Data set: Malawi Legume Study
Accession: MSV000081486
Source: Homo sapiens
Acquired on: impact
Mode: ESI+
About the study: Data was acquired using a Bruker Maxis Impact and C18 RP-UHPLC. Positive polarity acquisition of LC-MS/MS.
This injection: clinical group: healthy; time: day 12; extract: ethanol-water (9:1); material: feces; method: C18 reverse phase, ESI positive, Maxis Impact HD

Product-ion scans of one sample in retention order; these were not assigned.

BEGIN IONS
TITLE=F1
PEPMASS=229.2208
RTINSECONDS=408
229.223 100
111.081 17
83.050 12
148.087 12
85.102 11
103.079 10
85.064 8
135.106 7
212.090 7
149.068 7
159.088 7
134.014 6
109.100 6
186.981 6
97.071 5
139.117 5
89.063 5
191.176 5
END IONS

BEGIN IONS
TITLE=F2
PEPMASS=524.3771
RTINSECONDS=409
184.075 100
341.316 29
106.051 10
133.085 10
274.203 9
301.154 9
88.041 8
510.416 8
173.025 8
339.301 8
273.173 6
157.890 6
522.367 6
337.280 6
237.108 5
291.194 5
315.198 5
407.084 5
END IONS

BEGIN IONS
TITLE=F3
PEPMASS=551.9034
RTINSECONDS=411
117.091 100
176.134 64
495.883 56
342.323 52
415.218 52
175.132 50
460.379 50
544.368 47
186.133 45
350.920 45
137.054 44
549.378 44
380.001 42
549.327 42
251.135 41
543.387 41
327.137 39
441.210 38
END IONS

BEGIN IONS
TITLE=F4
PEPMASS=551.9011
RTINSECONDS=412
117.096 100
549.377 88
122.033 75
217.122 61
523.354 61
487.528 57
448.302 54
185.114 50
420.897 50
462.027 50
339.136 48
445.275 48
175.115 46
495.016 46
106.054 45
175.140 45
186.123 45
309.236 45
END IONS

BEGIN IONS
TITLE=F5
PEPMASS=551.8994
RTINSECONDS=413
117.094 100
215.147 63
349.266 55
429.282 53
273.699 50
445.336 50
333.274 48
369.355 48
372.238 48
486.136 48
416.812 47
548.073 47
273.192 45
233.182 43
461.210 43
81.032 40
233.131 40
244.164 40
END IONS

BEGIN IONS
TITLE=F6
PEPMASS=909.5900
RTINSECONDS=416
909.583 100
87.042 21
906.657 17
863.589 13
905.611 10
88.049 9
541.365 9
817.562 9
191.015 8
391.114 8
575.196 8
443.223 8
837.948 8
896.459 8
523.338 7
869.133 7
898.988 7
309.101 7
END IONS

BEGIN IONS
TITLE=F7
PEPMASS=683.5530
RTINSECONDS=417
353.271 100
354.277 22
539.532 21
538.528 20
353.215 14
218.922 11
497.446 10
383.248 9
397.228 9
356.244 9
254.250 9
512.116 8
85.101 8
114.094 8
469.263 8
428.260 7
146.008 7
285.305 7
END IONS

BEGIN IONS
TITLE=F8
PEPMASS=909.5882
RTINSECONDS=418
909.586 100
906.669 26
863.575 23
905.634 20
906.616 11
843.209 10
436.176 10
864.593 10
206.113 10
882.605 10
277.143 9
823.836 9
184.079 8
321.018 8
264.939 8
433.325 8
734.187 8
833.029 8
END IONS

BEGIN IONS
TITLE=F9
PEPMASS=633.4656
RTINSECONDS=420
633.462 100
124.119 6
313.068 6
125.103 5
529.060 5
319.077 5
319.979 5
346.092 5
588.992 5
359.033 4
146.065 4
631.407 4
133.085 4
157.091 4
291.237 4
305.010 4
404.446 4
437.246 4
END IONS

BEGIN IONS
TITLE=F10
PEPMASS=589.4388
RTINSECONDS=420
589.439 100
459.385 8
465.242 8
299.142 7
587.297 7
168.046 7
327.344 7
409.371 7
586.498 7
435.867 7
540.313 6
298.367 6
344.176 6
526.280 6
462.211 6
468.196 6
466.250 6
549.950 6
END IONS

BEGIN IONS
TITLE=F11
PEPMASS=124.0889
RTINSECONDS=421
124.089 100
83.063 2
107.059 2
84.059 1
115.964 1
END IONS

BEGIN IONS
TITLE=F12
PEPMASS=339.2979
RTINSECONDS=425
337.110 100
339.294 15
177.038 5
293.161 5
186.122 4
107.089 4
135.122 4
169.034 4
319.173 4
END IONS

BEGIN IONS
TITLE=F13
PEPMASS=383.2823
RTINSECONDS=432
383.285 100
381.345 13
165.089 10
272.914 10
145.142 9
220.203 9
137.096 9
295.188 9
285.177 9
255.065 8
164.084 8
256.171 8
369.198 8
348.393 8
381.253 8
128.107 7
129.051 7
381.277 7
END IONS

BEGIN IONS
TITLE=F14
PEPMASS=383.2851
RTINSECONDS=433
383.284 100
83.016 10
381.344 9
219.854 8
184.084 8
363.277 8
381.303 8
128.107 7
167.142 7
367.256 6
364.363 6
82.943 6
102.064 6
123.085 6
128.956 6
137.061 6
381.158 6
110.106 6
END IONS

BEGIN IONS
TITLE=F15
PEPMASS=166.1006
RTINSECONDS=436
124.089 100
166.100 73
125.085 15
138.995 6
124.060 5
135.057 5
148.089 5
141.071 4
148.822 4
END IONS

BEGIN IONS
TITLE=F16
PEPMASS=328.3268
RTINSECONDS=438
328.328 100
311.295 14
207.127 8
310.323 8
312.306 7
148.091 5
285.296 4
95.084 3
256.161 3
272.175 3
101.057 3
312.284 3
268.273 3
284.173 3
186.121 3
133.092 3
85.102 2
326.219 2
END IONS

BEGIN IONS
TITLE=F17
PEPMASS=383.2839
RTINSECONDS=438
383.285 100
203.098 9
265.111 9
205.096 8
343.192 8
95.006 7
105.008 7
221.968 7
311.104 7
381.143 7
145.122 7
184.982 7
193.057 7
292.242 7
368.201 6
215.109 5
327.283 5
195.042 5
END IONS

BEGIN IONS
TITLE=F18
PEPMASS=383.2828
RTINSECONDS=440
383.283 100
381.140 12
365.314 9
373.327 8
156.077 8
123.123 7
317.006 7
347.345 7
281.168 7
336.977 7
381.334 7
272.132 7
308.876 7
218.124 7
280.986 7
80.950 6
249.133 6
267.040 6
END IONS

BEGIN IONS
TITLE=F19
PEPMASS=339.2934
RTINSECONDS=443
337.110 100
339.296 34
327.091 7
337.063 7
95.049 5
158.073 5
270.317 5
337.010 5
337.229 5
134.071 4
263.244 4
298.064 4
253.133 4
END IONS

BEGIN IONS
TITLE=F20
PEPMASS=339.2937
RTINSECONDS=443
337.112 100
339.296 34
337.278 7
END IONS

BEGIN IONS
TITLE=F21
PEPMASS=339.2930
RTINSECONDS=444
337.110 100
339.292 91
337.278 8
END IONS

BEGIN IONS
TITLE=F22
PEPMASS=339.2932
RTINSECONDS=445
337.111 100
339.289 42
149.135 7
337.063 6
337.272 5
END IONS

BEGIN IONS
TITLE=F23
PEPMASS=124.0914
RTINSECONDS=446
124.089 100
83.061 1
84.046 1
END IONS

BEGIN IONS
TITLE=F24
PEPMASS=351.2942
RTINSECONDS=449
351.293 100
177.063 10
278.988 10
349.278 10
234.084 8
148.010 8
148.071 7
207.149 7
99.122 7
126.062 7
226.957 7
313.292 7
109.067 6
306.211 6
332.208 6
133.927 6
193.083 6
195.077 6
END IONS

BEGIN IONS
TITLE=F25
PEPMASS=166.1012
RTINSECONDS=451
166.100 100
124.090 47
125.073 12
125.092 11
107.062 6
149.083 5
123.095 3
108.004 3
122.072 3
80.944 2
END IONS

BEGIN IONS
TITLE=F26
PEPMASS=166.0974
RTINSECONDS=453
124.089 100
107.063 19
81.048 9
149.090 7
138.993 7
84.033 5
120.066 5
150.055 5
108.064 4
END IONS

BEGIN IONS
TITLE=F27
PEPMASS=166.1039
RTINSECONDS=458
166.101 100
124.089 76
148.087 8
83.063 8
80.949 5
125.077 5
125.102 5
150.069 4
122.076 4
END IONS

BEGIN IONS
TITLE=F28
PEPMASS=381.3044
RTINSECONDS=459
381.308 100
80.949 6
347.280 5
87.048 5
231.224 5
338.362 5
130.100 5
162.125 5
174.991 5
184.872 4
195.104 4
247.246 4
341.184 4
361.262 4
197.067 4
243.944 3
336.290 3
183.173 3
END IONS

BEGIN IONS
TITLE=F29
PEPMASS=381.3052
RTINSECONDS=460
381.304 100
109.100 9
338.351 7
363.324 6
379.321 6
185.170 6
109.030 5
250.973 5
123.048 5
139.078 5
283.120 5
338.303 5
121.100 5
124.943 5
151.105 5
171.148 5
363.225 5
233.081 4
END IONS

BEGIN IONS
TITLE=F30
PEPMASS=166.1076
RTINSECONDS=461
124.089 100
125.091 8
84.044 8
125.067 6
107.058 5
148.089 5
85.041 5
END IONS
